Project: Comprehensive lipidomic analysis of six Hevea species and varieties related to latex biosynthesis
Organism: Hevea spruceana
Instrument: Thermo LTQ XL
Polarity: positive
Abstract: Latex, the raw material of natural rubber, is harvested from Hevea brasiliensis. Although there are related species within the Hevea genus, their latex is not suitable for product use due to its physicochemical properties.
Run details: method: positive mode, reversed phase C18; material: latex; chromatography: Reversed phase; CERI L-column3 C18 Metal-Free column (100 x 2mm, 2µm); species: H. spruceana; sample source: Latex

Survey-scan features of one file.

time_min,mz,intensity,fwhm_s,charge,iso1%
0.10,382.0,2.1e3,4,-,-
0.20,1129.9,4.6e3,6,-,-
0.23,1163.6,2.1e3,9,-,-
0.30,341.1,3.7e3,8,-,-
0.38,223.0,1.6e3,3,-,-
0.45,341.1,4.0e3,17,-,-
0.46,503.1,3.8e3,35,-,-
0.49,1106.7,3.6e3,151,-,-
0.51,429.1,5.2e3,24,-,-
0.56,221.1,4.7e3,13,-,-
0.56,223.1,2.9e3,8,-,-
0.63,341.1,3.7e3,4,-,-
0.63,225.1,1.9e3,12,-,-
0.66,1129.9,5.8e3,50,-,-
0.72,299.1,5.5e3,15,-,-
0.74,341.1,4.5e3,8,-,-
0.75,416.0,2.2e3,10,-,-
0.80,341.1,2.9e3,5,-,-
0.87,299.1,4.6e3,8,-,-
0.88,429.1,4.7e3,12,-,-
0.90,203.1,2.1e3,8,-,-
0.93,223.1,2.1e3,10,-,-
1.01,1146.6,2.8e3,56,-,-
1.02,209.0,1.5e3,8,-,-
1.03,221.1,5.0e3,22,-,-
1.04,1181.1,2.4e3,13,-,-
1.14,629.4,3.6e3,11,-,-
1.15,216.1,5.0e3,6,-,-
1.17,503.1,5.5e3,5,-,-
1.18,455.1,4.7e3,9,-,-
1.18,277.1,4.1e3,6,-,-
1.18,341.1,3.3e3,21,-,-
1.18,643.4,2.7e3,9,-,-
1.33,499.3,6.5e3,13,-,-
1.33,298.2,5.1e3,17,-,-
1.33,202.1,4.5e3,16,-,-
1.33,896.6,3.2e3,18,-,-
1.45,768.5,6.7e3,21,-,-
1.50,467.3,6.3e3,8,-,-
1.51,505.3,2.0e3,4,-,-
1.55,359.0,2.9e3,14,-,-
1.59,503.1,3.1e3,21,-,-
1.59,223.1,2.6e3,8,-,-
1.60,341.1,3.6e3,8,-,-
1.63,1306.4,2.8e3,6,-,-
1.69,202.1,2.3e3,8,-,-
1.75,755.5,3.2e3,6,-,-
1.76,786.5,4.3e3,15,-,-
1.80,698.4,3.0e3,3,-,-
1.80,223.1,2.3e3,6,-,-
1.81,598.4,3.0e3,8,-,-
1.85,1146.6,2.9e3,13,-,-
1.86,341.0,3.5e3,8,-,-
1.89,997.6,2.2e3,8,-,-
1.90,209.0,1.8e3,9,-,-
1.91,429.1,4.0e3,24,-,-
1.92,281.0,5.3e3,4,-,-
1.93,415.0,6.4e3,67,-,-
1.93,221.1,4.6e3,4,-,-
1.95,356.1,2.0e3,4,-,-
2.00,341.1,4.0e3,15,-,-
2.00,221.1,3.3e3,6,-,-
2.04,359.0,6.1e3,7,-,-
2.11,221.1,3.8e3,24,-,-
2.17,341.1,3.7e3,23,-,-
2.18,851.5,6.2e3,23,-,-
2.21,359.0,3.7e3,19,-,-
2.23,996.6,2.5e3,6,-,-
2.28,299.1,5.6e3,84,-,-
2.28,1146.6,2.4e3,19,-,-
2.29,225.0,2.3e3,7,-,-
2.32,281.0,3.3e3,6,-,-
2.33,429.1,4.3e3,44,-,-
2.33,356.1,2.3e3,5,-,-
2.35,415.1,1.7e3,6,-,-
2.40,503.1,6.4e3,12,-,-
2.44,341.1,2.9e3,10,-,-
2.48,299.1,5.3e3,15,-,-
2.54,619.4,2.8e3,3,-,-
2.54,209.1,1.6e3,21,-,-
2.56,341.1,3.0e3,7,-,-
2.57,581.4,3.8e3,8,-,-
2.63,223.1,3.2e3,31,-,-
2.64,341.1,3.5e3,17,-,-
2.66,359.0,3.9e3,21,-,-
2.69,221.1,5.0e3,44,-,-
2.77,207.2,5.1e3,14,-,-
2.77,219.2,1.7e3,16,-,-
2.82,207.1,4.6e3,12,-,-
2.82,295.1,3.4e3,14,-,-
2.94,900.5,3.0e3,12,-,-
3.09,850.5,2.3e3,9,-,-
3.10,299.1,5.9e3,17,-,-
3.16,219.2,2.1e3,12,-,-
3.17,341.1,3.4e3,16,-,-
3.17,223.1,2.7e3,10,-,-
3.32,225.0,2.4e3,19,-,-
3.33,341.1,3.3e3,8,-,-
3.42,1129.9,5.6e3,214,-,-
3.42,359.0,3.3e3,35,-,-
3.44,1146.6,2.6e3,19,-,-
3.48,503.1,2.3e3,12,-,-
3.52,223.1,2.8e3,16,-,-
3.54,281.1,5.6e3,26,-,-
3.54,429.1,4.3e3,20,-,-
3.54,1106.7,3.2e3,40,-,-
3.59,1163.6,2.0e3,7,-,-
3.60,221.1,4.7e3,17,-,-
3.61,359.0,3.1e3,5,-,-
3.71,209.0,1.4e3,7,-,-
3.72,221.1,4.6e3,15,-,-
3.76,341.1,4.4e3,21,-,-
3.81,225.0,2.1e3,5,-,-
3.88,341.1,2.7e3,10,-,-
3.89,503.1,3.0e3,22,-,-
3.92,438.2,3.3e3,25,-,-
3.96,281.1,3.8e3,7,-,-
3.99,299.1,6.1e3,45,-,-
4.01,341.1,2.9e3,6,-,-
4.08,415.0,6.3e3,25,-,-
4.08,341.1,3.2e3,5,-,-
4.08,1146.6,2.4e3,8,-,-
4.11,359.0,4.3e3,41,-,-
4.15,356.1,2.8e3,8,-,-
4.16,341.1,3.1e3,8,-,-
4.17,221.1,4.1e3,18,-,-
4.17,219.2,2.8e3,13,-,-
4.26,341.1,3.4e3,11,-,-
4.32,356.1,2.7e3,4,-,-
4.44,341.1,3.7e3,4,-,-
4.47,1163.6,1.7e3,6,-,-
4.49,1129.9,5.3e3,10,-,-
4.49,281.0,3.2e3,4,-,-
4.51,221.1,4.1e3,8,-,-
4.61,341.1,3.5e3,5,-,-
4.65,223.1,3.4e3,8,-,-
4.67,221.1,3.3e3,6,-,-
4.71,341.1,3.3e3,8,-,-
4.81,359.0,4.9e3,27,-,-
4.81,1146.6,2.6e3,41,-,-
4.90,341.1,4.3e3,5,-,-
4.90,203.3,1.8e3,4,-,-
4.96,1181.1,2.5e3,10,-,-
4.98,299.1,6.2e3,26,-,-
4.99,219.2,2.7e3,3,-,-
5.02,281.2,2.3e3,13,-,-
5.13,221.1,4.6e3,6,-,-
5.23,1146.6,2.8e3,10,-,-
5.23,1181.1,1.8e3,6,-,-
5.24,281.1,2.1e3,6,-,-
5.26,359.0,4.0e3,4,-,-
5.34,341.1,3.3e3,11,-,-
5.35,1129.9,5.5e3,84,-,-
5.44,341.1,3.1e3,16,-,-
5.49,223.1,2.4e3,8,-,-
5.49,260.9,1.3e3,6,-,-
5.52,1303.3,2.3e3,6,-,-
5.55,416.1,2.1e3,8,-,-
5.56,356.0,2.5e3,10,-,-
5.60,341.1,4.1e3,27,-,-
5.61,503.1,4.6e3,29,-,-
5.67,299.1,6.1e3,20,-,-
5.67,221.1,4.9e3,22,-,-
5.73,341.1,3.1e3,6,-,-
5.86,359.0,4.6e3,42,-,-
5.88,225.0,1.8e3,14,-,-
5.90,503.1,4.9e3,17,-,-
5.91,341.1,3.7e3,7,-,-
5.98,356.1,2.1e3,4,-,-
6.04,341.1,4.3e3,10,-,-
6.06,1146.6,2.7e3,40,-,-
6.06,223.0,2.7e3,29,-,-
6.10,359.0,3.7e3,16,-,-
6.13,299.1,5.6e3,32,-,-
6.13,1163.7,2.3e3,8,-,-
6.15,223.1,2.9e3,4,-,-
6.17,221.1,4.6e3,56,-,-
6.17,341.1,3.9e3,8,-,-
6.23,416.0,1.8e3,8,-,-
6.26,1106.7,4.2e3,416,-,-
6.27,223.1,3.0e3,14,-,-
6.30,359.0,3.1e3,4,-,-
6.32,1146.6,2.2e3,11,-,-
6.38,219.2,2.2e3,4,-,-
6.45,1163.6,2.2e3,8,-,-
6.45,401.1,2.1e3,3,-,-
6.45,1181.1,2.1e3,10,-,-
6.46,209.1,1.8e3,4,-,-
6.47,341.1,3.2e3,3,-,-
6.51,382.0,2.6e3,9,-,-
6.52,341.1,4.2e3,5,-,-
6.52,415.1,2.4e3,7,-,-
6.52,239.1,1.5e3,4,-,-
6.60,357.1,2.1e3,4,-,-
6.61,341.1,3.9e3,8,-,-
6.62,359.0,4.5e3,66,-,-
6.63,281.1,2.3e3,17,-,-
6.65,223.1,2.9e3,27,-,-
6.67,1181.1,2.2e3,6,-,-
6.68,1146.6,2.4e3,12,-,-
6.75,281.1,4.9e3,10,-,-
6.75,341.1,4.2e3,13,-,-
6.77,281.1,2.4e3,5,-,-
6.83,1129.9,5.7e3,73,-,-
6.86,595.2,2.1e3,6,-,-
6.87,219.2,2.0e3,9,-,-
6.88,341.1,3.9e3,5,-,-
6.94,415.0,6.0e3,61,-,-
6.94,1146.6,2.0e3,4,-,-
6.96,281.1,3.0e3,13,-,-
7.00,219.2,2.6e3,6,-,-
7.00,356.1,2.0e3,8,-,-
7.05,429.1,5.1e3,138,-,-
7.08,341.1,4.6e3,10,-,-
7.10,225.0,2.4e3,4,-,-
7.11,503.1,6.5e3,55,-,-
7.12,209.1,1.9e3,8,-,-
7.17,583.2,3.2e3,39,-,-
7.17,1181.1,1.9e3,6,-,-
7.17,203.1,1.8e3,7,-,-
7.19,1146.6,3.0e3,14,-,-
7.26,281.1,2.0e3,5,-,-
7.27,595.2,4.1e3,20,-,-
7.30,299.1,6.1e3,17,-,-
7.31,341.1,3.8e3,7,-,-
7.32,281.1,5.0e3,31,-,-
7.36,221.1,4.5e3,8,-,-
7.38,1129.9,5.7e3,177,-,-
7.41,341.1,5.0e3,8,-,-
7.46,1181.1,2.1e3,9,-,-
7.51,223.1,3.3e3,29,-,-
7.52,341.1,5.3e3,7,-,-
7.52,281.1,3.1e3,9,-,-
7.52,1305.7,2.2e3,8,-,-
7.53,203.1,1.9e3,3,-,-
7.60,1303.3,2.0e3,6,-,-
7.62,341.1,4.7e3,10,-,-
7.73,583.2,3.9e3,63,-,-
7.73,223.1,3.0e3,6,-,-
7.75,762.3,2.4e3,6,-,-
7.77,341.1,4.4e3,5,-,-
7.77,281.2,2.4e3,11,-,-
7.79,281.0,4.7e3,13,-,-
7.79,221.1,3.9e3,10,-,-
7.83,504.1,3.5e3,8,-,-
7.84,596.2,2.3e3,7,-,-
7.87,532.3,3.0e3,10,-,-
7.95,225.0,2.3e3,19,-,-
7.96,1146.6,2.8e3,40,-,-
7.98,341.1,5.2e3,13,-,-
8.00,221.1,5.0e3,19,-,-
8.05,416.0,2.5e3,6,-,-
8.07,429.1,5.6e3,48,-,-
8.07,519.2,3.7e3,4,-,-
8.07,596.2,2.9e3,10,-,-
8.10,415.0,6.0e3,15,-,-
8.10,223.1,3.9e3,31,-,-
8.10,357.1,2.1e3,6,-,-
8.11,762.3,1.8e3,5,-,-
8.25,231.2,1.7e3,6,-,-
8.26,519.2,2.1e3,8,-,-
8.29,341.1,5.4e3,15,-,-
8.29,299.1,5.4e3,10,-,-
8.32,281.1,2.9e3,6,-,-
8.34,596.2,3.4e3,13,-,-
8.37,299.1,5.5e3,9,-,-
8.37,487.3,4.2e3,20,-,-
8.41,503.1,6.8e3,39,-,-
8.45,532.4,5.5e3,36,-,-
8.48,341.1,4.3e3,11,-,-
8.49,299.1,5.3e3,7,-,-
8.49,519.1,4.0e3,112,-,-
8.49,762.3,2.7e3,9,-,-
8.53,504.2,2.7e3,7,-,-
8.54,281.1,2.7e3,7,-,-
8.55,497.2,2.9e3,6,-,-
8.56,341.1,4.4e3,6,-,-
8.58,487.3,5.0e3,11,-,-
8.61,639.2,3.4e3,19,-,-
8.67,528.4,3.2e3,6,-,-
8.72,791.4,3.5e3,20,-,-
8.72,219.2,2.3e3,13,-,-
8.74,762.3,4.1e3,37,-,-
8.75,281.1,2.5e3,8,-,-
8.76,503.1,5.9e3,7,-,-
8.76,223.1,5.0e3,20,-,-
8.78,299.1,5.0e3,37,-,-
8.78,401.1,2.3e3,18,-,-
8.83,745.3,4.2e3,135,1,55
8.85,341.1,4.1e3,16,-,-
8.87,583.2,2.3e3,4,-,-
8.88,359.0,4.3e3,22,-,-
8.88,225.0,3.0e3,55,-,-
8.88,1146.6,2.9e3,53,-,-
8.89,341.1,4.6e3,21,-,-
8.90,519.2,2.3e3,6,-,-
8.92,791.4,3.5e3,17,-,-
8.96,331.2,3.0e3,13,-,-
8.96,219.2,2.4e3,17,-,-
9.12,571.4,6.3e3,11,-,-
9.12,258.1,6.2e3,18,-,-
9.12,346.3,6.1e3,11,-,-
9.12,649.3,5.0e3,14,-,-
9.12,557.3,4.7e3,15,-,-
9.12,599.3,2.7e3,7,-,-
9.17,717.3,5.0e3,8,-,-
9.17,497.2,4.0e3,45,-,-
9.17,671.3,3.7e3,8,-,-
9.23,431.2,2.7e3,16,-,-
9.34,299.1,4.8e3,13,-,-
9.35,209.1,2.6e3,32,-,-
9.35,488.3,2.2e3,15,-,-
9.35,401.1,2.0e3,11,-,-
9.37,790.4,6.7e3,36,1,53
9.38,1146.6,3.2e3,68,-,-
9.40,1031.5,4.4e3,48,-,-
9.41,762.3,4.2e3,47,-,-
9.41,596.2,4.0e3,98,-,-
9.41,203.1,1.9e3,11,-,-
9.41,416.0,1.7e3,13,-,-
9.42,223.1,5.0e3,41,-,-
9.42,767.3,3.8e3,10,-,-
9.42,621.2,3.6e3,12,-,-
9.45,249.1,3.0e3,8,-,-
9.45,791.4,2.9e3,24,-,-
9.47,746.4,2.6e3,23,-,-
9.49,487.3,7.0e3,80,-,-
9.52,341.1,4.6e3,8,-,-
9.55,431.2,3.2e3,22,-,-
9.59,639.2,4.7e3,33,-,-
9.59,1181.1,2.1e3,22,-,-
9.63,504.2,2.6e3,15,-,-
9.66,281.1,3.7e3,48,-,-
9.66,488.3,2.7e3,35,-,-
9.70,265.3,5.6e3,9,-,-
9.70,341.1,4.4e3,15,-,-
9.76,519.1,3.1e3,25,-,-
9.76,209.1,2.7e3,27,-,-
9.76,621.2,2.5e3,11,-,-
9.81,341.1,6.6e3,17,-,-
9.81,441.4,6.3e3,11,-,-
9.81,283.3,6.2e3,12,-,-
9.81,533.4,3.3e3,47,-,-
9.89,497.2,4.5e3,32,-,-
9.89,331.2,3.8e3,71,-,-
9.94,311.3,3.6e3,48,-,-
9.97,1031.5,2.2e3,11,-,-
9.97,640.2,1.9e3,12,-,-
10.02,221.1,3.7e3,46,-,-
10.02,583.2,2.9e3,19,-,-
10.03,359.0,4.2e3,11,-,-
10.03,1015.4,2.9e3,22,-,-
10.05,597.3,2.1e3,3,-,-
10.09,993.4,5.3e3,43,1,58
10.12,429.1,5.4e3,47,-,-
10.12,341.1,4.5e3,24,-,-
10.12,223.1,4.3e3,17,-,-
10.12,203.2,2.8e3,23,-,-
10.12,225.0,2.7e3,46,-,-
10.15,1296.6,3.4e3,24,1,88
10.19,475.3,6.3e3,14,-,-
10.26,621.1,2.6e3,24,-,-
10.26,411.2,2.4e3,15,-,-
10.29,401.1,2.8e3,24,-,-
10.46,594.6,2.2e3,26,-,-
10.48,762.3,3.2e3,31,-,-
10.51,359.0,5.1e3,37,-,-
10.57,209.1,3.5e3,19,-,-
10.57,519.2,2.6e3,28,-,-
10.68,487.3,4.3e3,57,-,-
10.68,221.1,4.1e3,30,-,-
10.68,621.2,3.0e3,17,-,-
10.70,640.2,2.5e3,11,-,-
10.74,356.1,2.0e3,15,-,-
10.77,1286.6,4.6e3,26,-,-
10.80,359.0,4.7e3,24,-,-
10.80,637.2,2.5e3,5,-,-
10.81,1287.6,4.4e3,13,-,-
10.82,429.1,4.7e3,46,-,-
10.84,331.2,2.6e3,16,-,-
10.85,341.1,5.2e3,32,-,-
10.85,401.0,2.7e3,8,-,-
10.87,297.1,2.6e3,13,-,-
10.90,595.2,5.8e3,18,-,-
10.93,256.3,3.7e3,10,-,-
10.96,203.2,2.3e3,26,-,-
10.96,762.3,2.2e3,9,-,-
10.96,225.0,2.1e3,7,-,-
10.98,596.2,2.7e3,14,-,-
11.01,621.2,3.3e3,6,-,-
11.02,1106.7,3.9e3,107,-,-
11.03,702.5,4.0e3,8,-,-
11.10,281.1,3.9e3,16,-,-
11.15,341.1,5.2e3,21,-,-
11.15,209.1,3.8e3,34,-,-
11.18,415.1,3.4e3,13,-,-
11.21,453.3,6.3e3,10,-,-
11.24,762.3,3.7e3,33,-,-
11.24,574.6,2.8e3,28,-,-
11.24,504.1,2.2e3,17,-,-
